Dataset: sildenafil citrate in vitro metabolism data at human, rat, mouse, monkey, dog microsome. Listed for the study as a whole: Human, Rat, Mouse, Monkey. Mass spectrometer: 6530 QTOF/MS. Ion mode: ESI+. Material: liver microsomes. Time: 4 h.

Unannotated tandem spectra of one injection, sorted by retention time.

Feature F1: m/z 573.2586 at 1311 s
top: 573.2531 | high: 193.0795 270.8659 273.8144 339.7569 | mid: 302.8991 346.8983 362.9702 369.1044 467.8405

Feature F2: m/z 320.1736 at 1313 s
top: 125.0615 | high: 100.0438 108.0513 160.9623 169.0321 220.9234 228.0532 229.0435 | mid: 143.9197 202.9123

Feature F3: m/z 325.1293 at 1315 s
top: 123.0809 202.9120 | high: 107.9298 112.0784 127.8780 154.9892 188.9255 220.9216 269.7974 304.8451

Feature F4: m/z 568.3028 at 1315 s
top: 100.0490 | high: 171.0690 360.9092 | mid: 117.0673 142.0535 302.8206 377.9828 525.2723 526.8290 550.2166

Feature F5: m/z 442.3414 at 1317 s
top: 115.0720 159.1150 301.0753 | high: 114.0588 274.8799 288.8498 300.8598 352.8229 | mid: 221.2142 315.8540

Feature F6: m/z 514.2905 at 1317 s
top: 100.0464 101.0603 386.7713 | high: 194.0307 196.0538 243.1413 304.9377 337.1448 341.1406 346.8406

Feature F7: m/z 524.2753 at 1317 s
top: 137.0940 | high: 125.0225 136.0646 251.1262 367.0618 | mid: 126.9768 185.8122 217.0562 260.9796 434.4570

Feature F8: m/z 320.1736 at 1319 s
top: 100.0502 140.9546 | high: 103.9639 107.0849 125.0608 171.0671 172.9364 176.0469 182.9149 196.9576

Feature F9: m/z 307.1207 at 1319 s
top: 217.0522 | high: 118.0427 146.0371 161.0581 174.0321 189.0557 202.0296 | mid: 103.0542 133.0647 218.0501

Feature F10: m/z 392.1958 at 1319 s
top: 100.0479 | high: 122.1038 164.8670 | mid: 117.0693 125.0989 130.8799 136.0647 202.8976 232.8728 260.9071

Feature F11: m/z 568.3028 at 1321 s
top: 100.0465 | high: 384.9200 | mid: 195.0658 215.0844 251.1174 303.9579 351.8960 417.9066 446.8326 488.8322

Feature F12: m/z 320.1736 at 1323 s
top: 100.0456 | high: 101.0437 143.0369 167.0368 202.9082 244.8713 | mid: 100.9623 109.0612 161.0578 242.0589

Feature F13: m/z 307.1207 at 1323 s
top: 217.0500 | high: 161.0615 202.0268 229.0493 | mid: 103.0531 133.0658 146.0360 189.0558 202.9084 218.0541

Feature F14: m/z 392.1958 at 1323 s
top: 100.0521 115.0694 119.0481 305.1656 | high: 105.0738 152.9087 172.9288 202.8797 220.8901 228.8896

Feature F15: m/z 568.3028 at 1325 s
top: 100.0457 | high: 320.7966 | mid: 101.0432 135.0753 143.0712 295.1331 342.8680 355.3758 395.8023 491.2177

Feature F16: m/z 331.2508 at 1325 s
top: 107.0845 121.1032 123.0831 126.9557 140.9071 147.0829 161.9167 195.1332 | high: 109.0975 110.0272

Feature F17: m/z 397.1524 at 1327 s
top: 136.0575 157.1000 162.0803 220.9130 238.8450 | high: 156.0118 186.9180 188.9242 236.8573 317.1961

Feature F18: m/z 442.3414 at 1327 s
top: 138.9696 320.0649 | high: 150.0525 206.8449 206.9693 | mid: 115.0759 172.9372 180.9073 300.8572 381.1774

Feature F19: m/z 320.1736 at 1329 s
top: 100.0453 202.9078 | high: 118.9202 124.0840 139.0524 172.0201 184.9296 196.9729 | mid: 121.0750 159.0362

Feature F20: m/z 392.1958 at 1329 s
top: 100.0466 | high: 147.0818 194.9645 216.8707 231.8921 255.0120 262.1897 268.9145 271.0108 | mid: 181.0842

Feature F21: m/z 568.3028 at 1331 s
top: 100.0483 344.1530 | high: 101.0470 125.0592 550.3289 | mid: 133.0877 198.9441 312.9207 460.8714 489.7600

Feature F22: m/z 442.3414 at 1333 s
top: 117.0967 117.9149 118.0880 218.9428 | high: 145.0977 170.9547 216.9579 304.8493 304.8996 333.9231

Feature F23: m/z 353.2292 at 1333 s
top: 135.0329 140.9160 156.9514 165.0753 191.0564 202.9084 | high: 139.9147 195.1033 245.1043 273.1491

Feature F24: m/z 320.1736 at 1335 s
top: 111.0228 112.9720 131.8802 140.9567 202.9093 | high: 100.0506 156.9628 161.0632 199.9273 220.9214

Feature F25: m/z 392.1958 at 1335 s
top: 100.0469 118.0581 | high: 128.0597 154.9027 158.9026 198.9322 206.9749 208.9676 229.8893 232.8945

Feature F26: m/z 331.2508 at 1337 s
top: 105.0709 | high: 107.0845 108.0897 109.0989 121.1016 | mid: 106.0793 135.1163 152.9003 161.9186 190.9058

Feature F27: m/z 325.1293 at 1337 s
top: 202.9089 | high: 111.0398 171.8656 220.9200 | mid: 126.8763 132.9712 140.0647 160.9565 188.9288 200.9205

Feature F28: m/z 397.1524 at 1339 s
top: 115.0710 | high: 101.0553 109.0127 223.9096 251.8395 254.1030 311.0394 | mid: 128.9769 209.1059 233.8523

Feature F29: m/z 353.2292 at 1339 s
top: 202.9140 | high: 107.0850 118.0766 160.9678 164.8740 204.9397 242.9956 243.0896 263.1730 319.1918

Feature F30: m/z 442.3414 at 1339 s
top: 130.0345 244.1189 290.9156 | high: 109.0276 122.9893 136.0572 141.0128 275.0479 292.8486 379.1615

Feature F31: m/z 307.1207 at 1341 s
top: 217.0520 | high: 161.0600 174.0325 189.0558 202.0261 | mid: 105.0714 118.0425 133.0686 146.0365 175.0329

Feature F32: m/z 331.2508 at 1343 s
top: 105.0692 | high: 108.0870 111.1107 132.8558 140.9182 244.8852 | mid: 119.0866 128.9464 161.9742 256.8292

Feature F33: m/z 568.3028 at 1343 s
top: 100.0461 | high: 373.1683 | mid: 135.0464 136.0657 169.1328 255.1354 256.9009 274.1575 323.6926 325.8658

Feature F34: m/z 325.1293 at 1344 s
top: 202.9108 | mid: 111.0808 121.0984 127.8706 148.9502 154.9598 160.9605 184.8986 220.9091 232.9434

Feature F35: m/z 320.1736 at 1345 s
top: 100.0490 | high: 125.0569 140.9535 158.9226 305.9565 | mid: 130.9614 149.0629 166.9243 179.0390 217.0468

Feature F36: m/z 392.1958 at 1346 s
top: 100.0499 | high: 161.0881 178.0821 193.0790 195.8475 211.8388 242.8776 245.8705 273.1517 287.1391

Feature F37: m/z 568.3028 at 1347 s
top: 100.0483 266.8945 | high: 192.0931 237.1451 298.8788 301.0604 | mid: 219.1110 251.0399 284.1094 426.2627

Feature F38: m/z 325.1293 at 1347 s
top: 134.9624 189.0502 190.8476 202.9119 | high: 100.0438 111.0809 121.0876 121.9565 143.9240 220.9203

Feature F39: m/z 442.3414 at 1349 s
top: 285.8272 | high: 103.9602 122.8720 140.9129 199.0870 233.1055 292.9650 351.8629 | mid: 216.9259 239.9421

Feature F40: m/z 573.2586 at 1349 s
top: 573.2562 | high: 196.0589 | mid: 271.1147 309.1981 342.8287 343.1257 344.1315 346.9000 501.2469 529.2316

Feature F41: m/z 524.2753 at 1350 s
top: 100.0484 | high: 123.0542 185.1226 265.9095 282.9024 287.0755 503.1488 | mid: 235.1623 239.1336 253.1239

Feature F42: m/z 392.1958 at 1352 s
top: 160.9567 | high: 100.0485 136.0591 183.0696 204.0650 238.8884 246.8965 262.9426 263.3284 282.8658

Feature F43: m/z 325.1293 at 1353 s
top: 195.1012 202.9075 | high: 125.9886 144.0691 162.9160 188.9217 196.1032 200.9270 219.8872 255.1071

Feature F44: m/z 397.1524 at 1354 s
top: 224.8503 | high: 105.0756 168.0228 212.9025 250.8922 260.9000 292.9675 | mid: 158.9075 195.0487 244.8789

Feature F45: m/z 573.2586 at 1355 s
top: 573.2653 | mid: 161.1025 268.1216 343.1366 396.8892 446.0942 457.1928 485.2011 501.2406 502.2380

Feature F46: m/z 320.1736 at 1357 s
top: 100.0464 | high: 128.9869 153.9117 197.9384 200.8845 220.9253 275.0769 | mid: 106.9432 159.8922 159.9746

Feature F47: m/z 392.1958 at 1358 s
top: 100.0480 219.0733 | high: 117.0598 130.1580 132.8969 136.0590 210.9247 216.9209 341.2399 346.1017

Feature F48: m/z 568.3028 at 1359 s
top: 100.0479 | high: 117.0505 | mid: 109.0652 140.0675 143.0734 172.0556 210.0731 280.9362 373.1502 435.7952

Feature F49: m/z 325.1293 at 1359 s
top: 147.9894 171.8613 184.8998 202.8718 202.9367 | high: 101.0197 114.9570 116.9642 127.8786 220.9149

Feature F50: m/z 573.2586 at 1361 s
top: 573.2512 | high: 343.1372 501.2370 | mid: 156.0557 271.1070 315.1248 320.1970 344.1374 353.8648 413.8027

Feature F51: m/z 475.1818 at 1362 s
top: 283.1216 | high: 284.1328 312.1650 | mid: 121.1019 167.0943 255.8940 311.1530 313.1534 369.9654 377.1149

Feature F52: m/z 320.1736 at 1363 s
top: 100.0483 | high: 104.9397 116.9288 138.9201 147.0548 202.9196 213.0329 | mid: 120.9501 128.9571 184.8917

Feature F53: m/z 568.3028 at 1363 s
top: 100.0481 | high: 182.9745 | mid: 103.0735 185.9844 198.9306 239.1033 341.9051 357.8402 461.1964 511.1645

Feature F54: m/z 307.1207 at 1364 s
top: 161.0594 202.0258 217.0518 | high: 133.0626 189.0568 | mid: 112.0779 118.0413 135.0036 146.0393 218.0556

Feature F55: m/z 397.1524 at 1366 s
top: 153.0909 220.1100 250.8793 | high: 107.0503 144.9974 177.1076 220.9211 258.8859 276.8776 327.1656

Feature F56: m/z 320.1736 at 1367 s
top: 100.0442 125.0610 186.9255 202.9139 | high: 147.8696 156.9594 168.9310 218.9573 228.0487 240.8584

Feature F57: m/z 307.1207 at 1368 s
top: 217.0502 | high: 118.0424 161.0588 189.0536 202.0290 218.0581 | mid: 133.0618 146.0409 151.9036 218.1142

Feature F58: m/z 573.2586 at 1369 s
top: 343.1381 573.2589 | mid: 137.0555 235.0544 271.1463 288.1389 398.9528 486.7113 501.2438 531.2994

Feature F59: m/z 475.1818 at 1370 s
top: 283.1177 312.1617 | high: 284.1259 | mid: 212.1143 245.9986 255.1060 311.1486 313.1600 333.0589 377.1231

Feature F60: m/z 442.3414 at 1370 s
top: 102.0949 286.8587 | high: 100.9343 158.9630 174.0047 246.9819 259.0297 270.8699 296.8633 399.9030

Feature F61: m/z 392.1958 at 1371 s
top: 100.0469 108.0432 158.1071 | high: 119.0845 172.9869 180.9672 214.8470 215.0523 229.9272 276.8377

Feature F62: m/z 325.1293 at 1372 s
top: 123.0289 127.0435 202.9118 222.9203 | high: 119.9648 128.9620 132.0090 139.0176 146.9736 184.9013

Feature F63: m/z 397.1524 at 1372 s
top: 123.0469 198.9647 262.8963 | high: 107.0860 142.9878 178.8813 180.0851 186.9264 264.8657 280.9051

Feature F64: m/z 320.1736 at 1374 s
top: 100.0491 | high: 161.0318 202.9108 | mid: 102.0046 108.0416 127.8716 156.9736 195.0259 217.0486 257.0827

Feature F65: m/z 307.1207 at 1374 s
top: 217.0521 | high: 133.0661 | mid: 103.0562 118.0440 134.0037 161.0580 189.0553 202.0246 202.9148 218.0533

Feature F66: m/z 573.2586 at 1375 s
top: 573.2589 | mid: 343.1431 344.1345 397.1246 407.9127 411.0667 501.2379 | low: 155.0721 364.8529 369.1893

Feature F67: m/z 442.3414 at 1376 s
top: 208.9587 217.0526 247.0006 | high: 148.0757 150.0497 216.0415 229.9601 255.1255 280.8951 294.8509

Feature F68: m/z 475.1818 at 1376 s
top: 283.1249 284.1265 312.1534 | high: 179.1675 210.0966 218.9878 294.0803 311.1520 313.1589 313.8518

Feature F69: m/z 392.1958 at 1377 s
top: 133.0690 136.0625 257.1320 258.8680 | high: 100.0490 165.1051 172.8655 215.8472 288.1129 288.9009

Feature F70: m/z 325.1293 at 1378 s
top: 111.1022 128.0626 143.0828 155.8814 202.9061 220.9158 247.8688 | high: 128.8705 176.9626 220.7991

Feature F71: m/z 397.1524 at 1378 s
top: 155.0175 162.9042 186.8881 238.9985 326.1227 | high: 105.0700 112.0734 118.0753 218.9318 280.8836

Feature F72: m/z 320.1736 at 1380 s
top: 100.0501 188.9028 | high: 126.9824 134.9078 140.9617 144.9183 168.9239 177.0534 182.9280 | mid: 200.9268

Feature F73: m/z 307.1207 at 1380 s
top: 217.0484 | high: 118.0386 146.0378 161.0599 | mid: 133.0671 133.9970 162.0582 189.0516 202.0267 203.0278

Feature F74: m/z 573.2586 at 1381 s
top: 573.2571 | high: 343.1378 | mid: 193.0415 300.9017 344.1411 501.2332 | low: 104.9901 271.1133 309.1239 316.9477

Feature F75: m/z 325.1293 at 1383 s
top: 202.9103 220.9214 | high: 112.9649 122.9273 133.0983 155.8986 178.9504 | mid: 128.8769 134.9565 175.8969

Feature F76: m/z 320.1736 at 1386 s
top: 100.0458 | high: 118.0460 138.9500 140.9561 169.9009 249.0595 | mid: 126.9764 140.9115 202.9111 203.0175

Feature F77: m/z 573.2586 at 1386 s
top: 573.2596 | high: 343.1400 | mid: 325.1359 344.1408 501.2310 | low: 168.0721 326.1414 374.8905 486.1952 502.2378

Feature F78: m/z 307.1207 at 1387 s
top: 202.0297 217.0527 | high: 161.0619 174.0324 189.0507 | mid: 118.0435 133.0629 146.0379 162.0674 218.0552

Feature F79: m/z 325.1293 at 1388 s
top: 138.9173 202.9139 214.8583 219.8815 | high: 123.0856 152.9094 168.9125 188.9088 190.9033 271.9061

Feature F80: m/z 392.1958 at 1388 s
top: 276.8782 | high: 103.0374 136.0601 150.0521 198.9445 201.9380 210.9011 241.0327 | mid: 100.0462 206.9498

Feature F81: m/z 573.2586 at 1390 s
top: 573.2574 | high: 343.1379 | mid: 271.1221 344.1329 501.2363 | low: 133.0882 205.0897 387.1997 485.1955 502.2385

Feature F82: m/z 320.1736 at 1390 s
top: 100.0477 186.9137 189.0566 | high: 101.0510 102.9884 132.9140 143.9194 175.9530 185.0579 198.9314

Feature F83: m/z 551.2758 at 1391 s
top: 100.0506 101.0505 140.0701 320.0915 404.7242 | high: 136.0420 193.0823 253.0099 288.9180 551.2690

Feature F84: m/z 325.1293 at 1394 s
top: 188.9156 202.9122 | high: 128.9441 162.9379 169.8927 186.9123 195.9185 195.9828 202.9528 220.9199

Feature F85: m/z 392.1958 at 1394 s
top: 100.0518 127.0363 182.9695 216.8678 243.1293 255.8281 280.9004 | high: 110.9785 248.0014 274.8894

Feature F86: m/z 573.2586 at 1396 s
top: 573.2577 | high: 343.1417 | mid: 271.1148 501.2404 502.2469 | low: 100.0469 151.0409 344.1459 345.1534 351.8394

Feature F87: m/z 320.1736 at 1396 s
top: 100.0489 105.0651 125.0611 144.9455 157.8942 | high: 103.0068 123.0300 123.0785 128.9390 162.0598

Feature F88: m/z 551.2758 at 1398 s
top: 100.0462 341.8095 362.7846 | high: 110.0581 244.8795 289.1153 320.0462 386.8590 515.2213 519.2280

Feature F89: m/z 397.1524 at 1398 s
top: 160.9083 186.9682 188.0560 203.0330 | high: 124.9377 148.0691 153.0523 169.0975 178.8995 351.0687

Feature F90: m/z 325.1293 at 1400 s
top: 202.9103 | high: 109.0989 126.9560 140.9636 168.9023 180.9311 188.9177 238.1386 | mid: 116.9801 138.9724

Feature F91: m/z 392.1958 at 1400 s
top: 100.0485 | high: 136.0630 172.9302 182.9958 184.9582 216.9418 230.9198 264.8586 289.8907 | mid: 242.8809

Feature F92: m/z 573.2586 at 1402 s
top: 573.2574 | high: 343.1375 | mid: 271.1175 344.1414 501.2363 | low: 100.0468 289.1320 341.1589 502.2391

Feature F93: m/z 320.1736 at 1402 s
top: 100.0455 126.0673 | high: 111.8943 127.9949 144.9133 151.9059 186.9159 198.9260 232.8774 | mid: 294.2789

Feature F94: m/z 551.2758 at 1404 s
top: 100.0477 | high: 439.8312 | mid: 161.8123 200.9439 218.0729 233.0406 281.0614 294.0966 308.8463 388.8575

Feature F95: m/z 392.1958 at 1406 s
top: 100.0492 136.0676 157.0892 | high: 128.8715 132.0034 137.0598 140.9230 167.9752 220.8177 261.0291

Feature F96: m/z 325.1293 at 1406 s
top: 202.9059 | high: 129.0014 140.9520 220.9219 | mid: 127.8729 138.9346 148.9164 172.9342 176.9610 202.8577

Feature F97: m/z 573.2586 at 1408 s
top: 573.2565 | high: 343.1374 | mid: 271.1216 344.1422 501.2361 502.2337 | low: 113.0584 253.1042 485.1968 503.2413

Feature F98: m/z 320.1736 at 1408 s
top: 100.0488 | high: 117.0036 125.0596 140.0912 140.9579 176.0963 189.0568 202.9169 226.0226 | mid: 120.9519

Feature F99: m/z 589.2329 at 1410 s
top: 129.0298 | high: 188.8987 250.8622 301.2082 470.2036 483.7854 | mid: 271.1263 344.1156 414.2611 486.2623

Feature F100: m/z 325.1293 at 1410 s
top: 158.9368 202.9053 | high: 108.0430 154.9650 158.8785 244.8917 | mid: 155.8903 157.9558 166.9610 220.8763

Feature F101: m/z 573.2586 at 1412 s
top: 573.2597 | mid: 343.1389 501.2385 | low: 271.1122 317.3869 344.1391 413.1842 475.2261 485.1954 502.2433

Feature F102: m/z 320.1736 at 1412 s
top: 100.0477 125.0619 202.9084 | high: 102.9654 109.9566 142.9444 144.9165 157.1022 160.9138 244.8673

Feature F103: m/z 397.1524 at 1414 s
top: 114.9804 116.9684 199.1478 280.8861 325.1262 | high: 147.1064 170.9487 244.8714 262.8799 279.8575

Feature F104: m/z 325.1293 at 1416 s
top: 202.9104 | high: 117.0154 128.8680 136.8811 162.9186 176.8883 186.9223 | mid: 130.9004 150.9641 175.0337

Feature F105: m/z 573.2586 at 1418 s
top: 573.2565 | high: 343.1364 | mid: 271.1167 344.1419 501.2310 | low: 178.9641 197.0769 325.1347 485.2023 502.2363

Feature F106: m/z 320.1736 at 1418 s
top: 100.0488 177.0580 | high: 104.0390 116.9262 160.0477 182.9190 186.9092 196.9332 202.9016 204.1520

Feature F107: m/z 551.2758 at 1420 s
top: 100.0470 | high: 515.4208 | mid: 151.1127 249.1063 273.9614 292.8616 352.9149 391.7261 515.5582 515.6837

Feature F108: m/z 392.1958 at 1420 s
top: 100.0474 | high: 121.1020 | mid: 101.0560 108.0423 128.9428 136.0595 202.8794 205.8770 230.8864 256.9369

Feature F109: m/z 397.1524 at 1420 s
top: 123.0406 152.0692 193.0393 292.8039 | high: 112.0906 155.0733 214.8702 234.8586 262.8739 | mid: 276.8683

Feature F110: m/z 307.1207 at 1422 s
top: 217.0520 | high: 133.0642 161.0598 202.0254 | mid: 103.0556 113.0158 118.0430 135.0058 189.0565 203.0295

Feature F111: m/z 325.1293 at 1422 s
top: 202.9106 | high: 177.9114 184.8947 187.9508 244.8776 | mid: 115.0599 128.9445 134.9598 287.0060 289.9025

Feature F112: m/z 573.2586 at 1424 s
top: 573.2576 | high: 343.1394 | mid: 501.2384 502.2343 | low: 113.0594 271.1166 325.1395 344.1399 430.2054 485.1989

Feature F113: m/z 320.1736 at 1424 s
top: 100.0466 | high: 100.0727 113.0134 135.1029 154.9540 154.9882 195.0267 229.0459 | mid: 125.0603 244.8749

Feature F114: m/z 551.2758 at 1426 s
top: 100.0477 | high: 223.0931 272.9855 355.1533 369.4037 | mid: 139.9099 176.9527 339.7959 352.8106 403.1737

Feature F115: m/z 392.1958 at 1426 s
top: 100.0481 | high: 119.0430 150.0496 215.1770 232.8709 | mid: 100.9943 105.0736 107.0869 120.9515 172.9383

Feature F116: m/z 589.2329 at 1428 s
top: 143.1141 210.1037 252.1208 442.6877 571.2431 | high: 249.1343 288.8896 289.1220 486.7502 545.2000

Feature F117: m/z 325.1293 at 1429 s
top: 202.9066 | high: 119.0813 127.8756 143.8672 182.9035 194.9364 220.9192 277.2277 | mid: 178.9661 184.8917

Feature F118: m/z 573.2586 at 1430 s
top: 573.2565 | high: 343.1375 | mid: 501.2361 502.2315 | low: 271.1195 325.1246 344.1479 413.1781 457.0145 485.2010
